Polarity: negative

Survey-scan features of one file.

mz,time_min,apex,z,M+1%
565.040,2.05,2.2e1,-,-
779.229,2.05,1.7e1,-,-
246.063,2.05,9.1e0,-,-
567.018,2.05,8.1e0,-,-
783.150,2.05,6.1e0,-,-
1466.934,2.07,6.1e0,-,-
161.043,2.08,1.6e1,-,-
113.023,2.08,1.0e1,-,-
521.171,2.09,7.1e0,-,-
1160.811,2.09,6.1e0,-,-
358.021,2.10,2.6e1,-,-
183.014,2.10,1.8e1,-,-
341.093,2.11,4.7e1,-,-
466.051,2.11,1.1e1,-,-
1385.886,2.12,6.1e0,-,-
116.925,2.13,1.5e1,-,-
464.070,2.14,6.1e1,-,-
565.055,2.14,1.9e1,-,-
152.895,2.14,1.6e1,-,-
436.038,2.15,5.0e1,-,-
414.006,2.16,2.2e1,-,-
424.951,2.16,1.9e1,-,-
466.957,2.16,1.6e1,-,-
248.847,2.17,5.3e1,-,-
493.966,2.17,1.3e1,-,-
248.842,2.18,5.4e1,-,-
803.001,2.18,4.1e1,-,-
807.029,2.18,1.9e1,-,-
408.031,2.18,1.4e1,-,-
1566.075,2.18,9.1e0,-,-
802.001,2.19,4.5e1,-,-
1086.207,2.19,3.9e1,-,-
870.075,2.19,2.0e1,-,-
1166.204,2.19,2.0e1,-,-
866.984,2.19,1.8e1,-,-
392.031,2.19,1.7e1,-,-
787.041,2.20,5.9e1,-,-
849.009,2.20,2.5e1,-,-
795.006,2.20,2.1e1,-,-
1292.247,2.20,2.0e1,-,-
900.956,2.20,9.8e0,-,-
796.005,2.21,6.1e1,-,-
470.968,2.21,5.3e1,-,-
1052.156,2.21,2.0e1,-,-
1170.070,2.22,5.3e1,-,-
689.078,2.22,2.7e1,-,-
1145.082,2.22,2.4e1,-,-
260.017,2.22,4.2e1,-,-
792.141,2.22,2.6e1,-,-
907.134,2.22,2.4e1,-,-
346.815,2.22,1.8e1,-,-
1236.063,2.22,1.7e1,-,-
965.164,2.22,1.4e1,-,-
292.085,2.23,6.6e1,1,14
1157.094,2.23,4.9e1,-,-
794.002,2.23,3.9e1,-,-
163.060,2.23,2.9e1,-,-
842.052,2.23,2.7e1,-,-
1180.052,2.24,4.8e1,-,-
897.956,2.24,3.2e1,-,-
1143.103,2.25,7.0e1,-,-
178.984,2.25,3.6e1,-,-
406.050,2.25,3.2e1,-,-
1269.028,2.25,1.7e1,-,-
1158.086,2.26,6.4e1,1,44
1178.060,2.26,6.3e1,-,-
1140.113,2.26,6.0e1,-,-
879.956,2.26,3.7e1,1,86
864.986,2.26,3.0e1,-,-
847.024,2.26,2.4e1,-,-
145.048,2.27,4.2e1,-,-
1169.038,2.27,4.1e1,-,-
1549.081,2.27,2.8e1,-,-
621.880,2.27,2.4e1,-,-
584.044,2.27,1.5e1,-,-
1545.082,2.27,6.9e1,1,95
1157.072,2.27,5.5e1,-,-
1253.020,2.27,3.5e1,-,-
178.980,2.27,3.5e1,-,-
1531.133,2.27,3.1e1,-,-
292.977,2.27,2.9e1,-,-
1202.095,2.27,2.5e1,-,-
1040.156,2.27,1.9e1,-,-
1184.023,2.27,1.9e1,-,-
851.002,2.27,1.8e1,-,-
422.044,2.27,1.7e1,-,-
1800.144,2.27,1.6e1,-,-
1651.100,2.28,7.3e1,1,92
455.993,2.28,6.5e1,-,-
261.008,2.28,6.5e1,-,-
175.999,2.28,5.9e1,-,-
987.088,2.28,5.8e1,-,-
1122.124,2.28,5.7e1,-,-
243.005,2.28,4.9e1,-,-
1946.200,2.28,4.8e1,-,-
1251.015,2.28,4.8e1,-,-
338.966,2.28,4.5e1,-,-
1182.058,2.28,3.4e1,-,-
128.932,2.28,3.4e1,-,-
1624.071,2.28,3.3e1,1,103
1039.171,2.28,3.0e1,-,-
870.103,2.28,3.0e1,-,-
1238.058,2.28,2.5e1,-,-
322.958,2.28,2.4e1,-,-
1948.169,2.28,2.3e1,-,-
1237.039,2.28,1.9e1,-,-
470.010,2.29,6.9e1,-,-
373.661,2.29,5.9e1,-,-
1038.190,2.29,4.9e1,-,-
1215.112,2.29,4.3e1,-,-
583.033,2.29,3.9e1,-,-
939.095,2.29,3.4e1,-,-
984.971,2.29,3.3e1,-,-
1385.609,2.29,3.0e1,-,-
191.997,2.29,3.0e1,-,-
611.907,2.29,2.7e1,-,-
1631.098,2.29,2.2e1,-,-
1519.109,2.29,2.1e1,-,-
1146.106,2.29,1.4e1,-,-
119.033,2.29,1.4e1,-,-
1135.170,2.30,6.4e1,-,-
1157.094,2.30,6.1e1,-,-
989.113,2.30,6.0e1,-,-
101.024,2.30,3.7e1,-,-
849.006,2.30,3.0e1,-,-
880.960,2.30,2.9e1,-,-
1144.100,2.31,6.3e1,-,-
1362.144,2.31,5.1e1,-,-
897.971,2.31,3.8e1,-,-
1179.061,2.31,3.8e1,-,-
115.022,2.31,1.6e1,-,-
377.064,2.31,1.5e1,-,-
719.051,2.33,4.2e1,-,-
1072.211,2.33,2.5e1,-,-
797.013,2.33,2.1e1,-,-
898.979,2.33,3.0e1,-,-
522.919,2.33,2.3e1,-,-
388.035,2.35,3.6e1,-,-
442.003,2.35,1.7e1,-,-
284.119,2.36,1.9e1,-,-
591.019,2.36,7.1e0,-,-
152.892,2.37,1.8e1,-,-
467.075,2.39,2.9e1,-,-
635.061,2.39,2.7e1,-,-
837.126,2.39,9.6e0,-,-
358.029,2.40,1.7e1,-,-
163.039,2.41,6.7e1,-,-
150.028,2.41,2.0e1,-,-
441.994,2.41,9.1e0,-,-
385.112,2.42,2.1e1,-,-
147.038,2.42,1.8e1,-,-
367.063,2.43,3.6e1,-,-
444.116,2.43,2.0e1,-,-
390.029,2.43,9.1e0,-,-
534.094,2.44,5.8e1,-,-
611.142,2.44,1.6e1,-,-
643.114,2.44,7.1e0,-,-
534.086,2.44,6.4e1,-,-
183.012,2.44,1.5e1,-,-
161.042,2.45,4.7e1,-,-
401.983,2.45,4.6e1,-,-
504.074,2.45,2.5e1,-,-
101.024,2.46,3.1e1,-,-
113.022,2.46,2.4e1,-,-
116.927,2.46,1.7e1,-,-
454.952,2.46,1.3e1,-,-
356.991,2.47,2.3e1,-,-
535.065,2.47,2.2e1,-,-
137.007,2.50,5.3e1,-,-
259.024,2.50,1.4e1,-,-
411.939,2.51,1.6e1,-,-
468.039,2.51,7.1e0,-,-
452.046,2.52,3.6e1,-,-
125.023,2.52,1.7e1,-,-
152.892,2.52,1.0e1,-,-
431.995,2.53,4.9e1,-,-
616.134,2.55,1.6e1,-,-
382.120,2.55,1.0e1,-,-
176.035,2.56,3.6e1,-,-
122.023,2.56,2.9e1,-,-
438.050,2.56,9.8e0,-,-
147.042,2.57,7.0e1,-,-
534.086,2.57,5.3e1,-,-
341.081,2.57,4.6e1,-,-
424.014,2.57,3.2e1,-,-
509.045,2.57,1.8e1,-,-
496.062,2.58,1.2e1,-,-
493.019,2.59,7.1e1,-,-
226.873,2.59,8.1e0,-,-
497.038,2.59,8.1e0,-,-
461.029,2.60,6.2e1,-,-
423.019,2.60,2.6e1,-,-
561.958,2.60,9.5e0,-,-
511.029,2.60,3.4e1,-,-
462.039,2.60,2.5e1,-,-
183.015,2.60,1.7e1,-,-
507.035,2.61,2.8e1,-,-
103.918,2.61,1.2e1,-,-
565.034,2.62,2.2e1,-,-
102.950,2.62,1.1e1,-,-
114.054,2.63,3.9e1,-,-
156.064,2.63,3.3e1,-,-
625.091,2.63,1.9e1,-,-
109.024,2.64,1.2e1,-,-
687.118,2.64,1.1e1,-,-
341.089,2.65,4.5e1,-,-
403.040,2.65,3.0e1,-,-
179.036,2.65,2.0e1,-,-
670.101,2.65,1.7e1,-,-
640.102,2.65,1.0e1,-,-
414.992,2.66,7.1e1,-,-
631.141,2.66,6.4e1,-,-
413.992,2.66,5.8e1,-,-
685.058,2.66,5.3e1,-,-
225.085,2.66,2.3e1,-,-
664.078,2.66,1.3e1,-,-
161.045,2.66,1.2e1,-,-
101.027,2.66,1.0e1,-,-
588.035,2.66,7.0e1,1,59
153.016,2.66,5.7e1,-,-
152.009,2.66,4.9e1,-,-
662.068,2.66,4.7e1,-,-
368.991,2.66,2.1e1,-,-
115.038,2.66,1.3e1,-,-
207.086,2.67,2.7e1,-,-
108.021,2.67,1.8e1,-,-
415.985,2.67,1.7e1,-,-
363.987,2.67,8.9e0,-,-
408.027,2.69,1.0e1,-,-
406.024,2.71,2.4e1,-,-
728.181,2.71,2.6e1,-,-
453.072,2.71,1.4e1,-,-
374.037,2.74,5.8e1,-,-
102.952,2.74,1.1e1,-,-
389.041,2.74,9.1e0,-,-
770.180,2.75,7.1e0,-,-
279.950,2.76,4.5e1,-,-
182.045,2.76,2.2e1,-,-
295.995,2.76,1.8e1,-,-
484.136,2.76,1.8e1,-,-
419.013,2.77,2.8e1,-,-
204.028,2.77,1.5e1,-,-
195.967,2.77,8.1e0,-,-
769.163,2.77,1.1e1,-,-
384.038,2.80,5.7e1,-,-
117.056,2.81,1.2e1,-,-
134.865,2.82,1.1e1,-,-
383.943,2.83,7.0e1,-,-
555.158,2.83,3.5e1,-,-
451.038,2.83,3.2e1,-,-
360.011,2.83,2.4e1,-,-
367.010,2.84,7.6e0,-,-
791.079,2.85,4.7e1,-,-
762.135,2.85,1.3e1,-,-
979.136,2.86,1.7e1,-,-
548.057,2.87,2.1e1,-,-
436.037,2.87,1.5e1,-,-
546.059,2.87,1.1e1,-,-
101.022,2.87,6.3e0,-,-
997.064,2.88,1.0e1,-,-
373.047,2.88,4.2e1,-,-
299.078,2.88,2.3e1,-,-
494.055,2.89,8.1e0,-,-
315.073,2.90,2.2e1,-,-
311.081,2.90,1.9e1,-,-
768.155,2.90,1.4e1,-,-
161.048,2.90,1.0e1,-,-
438.052,2.91,3.3e1,-,-
593.155,2.91,2.0e1,-,-
137.008,2.92,6.0e1,1,13
385.112,2.92,3.6e1,-,-
102.951,2.92,8.1e0,-,-
464.044,2.93,1.9e1,-,-
433.104,2.93,4.7e1,-,-
162.986,2.94,8.8e0,-,-
569.179,2.95,5.6e1,-,-
152.896,2.95,1.6e1,-,-
465.058,2.95,1.0e1,-,-
813.075,2.96,2.7e1,-,-
829.027,2.96,2.0e1,-,-
456.026,2.96,1.4e1,-,-
195.029,2.97,1.4e1,-,-
466.008,2.98,5.2e1,-,-
1115.245,2.98,3.9e1,-,-
290.982,2.98,1.7e1,-,-
482.977,2.98,1.3e1,-,-
388.841,2.98,9.9e0,-,-
565.027,2.98,8.1e0,-,-
630.011,2.99,1.7e1,-,-
101.027,2.99,6.1e0,-,-
438.965,2.99,2.5e1,-,-
428.036,2.99,1.8e1,-,-
384.039,2.99,1.0e1,-,-
219.000,3.00,8.4e0,-,-
418.031,3.01,5.8e1,-,-
322.091,3.03,7.0e1,-,-
102.947,3.03,1.0e1,-,-
183.012,3.04,1.7e1,-,-
385.110,3.04,2.4e1,-,-
517.170,3.04,8.3e0,-,-
456.004,3.04,7.1e0,-,-
121.030,3.05,1.4e1,-,-
397.165,3.07,4.8e1,-,-
223.057,3.07,1.4e1,-,-
611.131,3.07,1.0e1,-,-
547.172,3.08,7.1e0,-,-
553.105,3.10,5.5e1,-,-
445.140,3.10,1.0e1,-,-
472.954,3.11,2.8e1,-,-
385.106,3.11,1.3e1,-,-
520.960,3.12,3.5e1,1,49
489.998,3.12,3.3e1,-,-
897.990,3.12,1.4e1,-,-
195.030,3.12,1.3e1,-,-
881.051,3.13,4.9e1,-,-
462.016,3.13,2.9e1,-,-
514.967,3.13,2.3e1,-,-
290.980,3.13,1.7e1,-,-
440.025,3.13,1.2e1,-,-
948.995,3.13,1.2e1,-,-
895.031,3.14,7.0e1,-,-
259.010,3.14,3.8e1,-,-
909.997,3.14,2.6e1,-,-
475.975,3.14,1.8e1,-,-
798.100,3.15,6.8e1,-,-
857.081,3.15,2.0e1,-,-
393.094,3.15,4.7e1,-,-
766.153,3.15,4.4e1,-,-
379.059,3.15,2.3e1,-,-
161.046,3.15,1.0e1,-,-
375.052,3.15,1.0e1,-,-
113.020,3.16,1.4e1,-,-
102.951,3.16,8.1e0,-,-
377.050,3.17,4.5e1,-,-
654.155,3.18,2.5e1,-,-
374.042,3.18,2.4e1,-,-
769.210,3.20,7.1e0,-,-
223.058,3.20,1.7e1,-,-
109.027,3.20,9.1e0,-,-
151.043,3.20,7.9e0,-,-
135.045,3.23,6.4e1,-,-
116.927,3.23,2.4e1,-,-
306.073,3.23,2.1e1,-,-
102.949,3.25,7.1e0,-,-
371.100,3.26,2.5e1,-,-
438.034,3.26,1.3e1,-,-
474.008,3.26,7.1e0,-,-
267.087,3.27,5.5e1,-,-
385.109,3.28,1.9e1,-,-
190.043,3.28,9.1e0,-,-
121.025,3.28,8.3e0,-,-
443.174,3.29,1.4e1,-,-
356.048,3.31,3.4e1,-,-
102.944,3.31,1.3e1,-,-
751.216,3.31,1.1e1,-,-
784.143,3.34,5.0e1,-,-
361.974,3.34,1.4e1,-,-
102.948,3.36,1.1e1,-,-
162.982,3.36,7.1e0,-,-
420.040,3.37,4.5e1,-,-
563.029,3.37,2.4e1,-,-
998.055,3.38,1.9e1,-,-
972.144,3.39,6.1e1,-,-
996.081,3.39,5.6e1,-,-
1091.051,3.39,4.3e1,-,-
1492.181,3.39,2.6e1,-,-
320.958,3.40,4.3e1,-,-
1447.143,3.40,3.5e1,1,77
1093.045,3.40,2.6e1,-,-
227.024,3.40,2.4e1,-,-
899.105,3.41,7.3e1,-,-
847.137,3.41,5.2e1,-,-
1392.215,3.41,5.0e1,-,-
1265.217,3.41,4.9e1,-,-
316.986,3.41,3.2e1,-,-
1028.169,3.41,3.1e1,-,-
946.011,3.41,2.9e1,-,-
179.882,3.41,2.1e1,-,-
785.970,3.41,1.8e1,-,-
448.387,3.42,7.2e1,-,-
325.095,3.42,3.2e1,-,-
183.012,3.42,1.6e1,-,-
653.095,3.42,1.4e1,-,-
451.743,3.42,1.3e1,-,-
477.028,3.42,7.3e1,-,-
951.032,3.42,6.5e1,-,-
926.136,3.42,3.9e1,-,-
577.116,3.42,3.8e1,-,-
1048.995,3.42,3.1e1,-,-
829.106,3.42,2.3e1,-,-
1046.981,3.43,5.7e1,-,-
1161.286,3.43,4.7e1,1,63
345.909,3.43,3.7e1,-,-
597.929,3.44,4.7e1,-,-
771.232,3.44,3.7e1,-,-
247.838,3.44,3.5e1,-,-
886.059,3.44,3.4e1,-,-
194.926,3.44,2.1e1,-,-
769.181,3.45,5.3e1,-,-
465.046,3.45,4.6e1,-,-
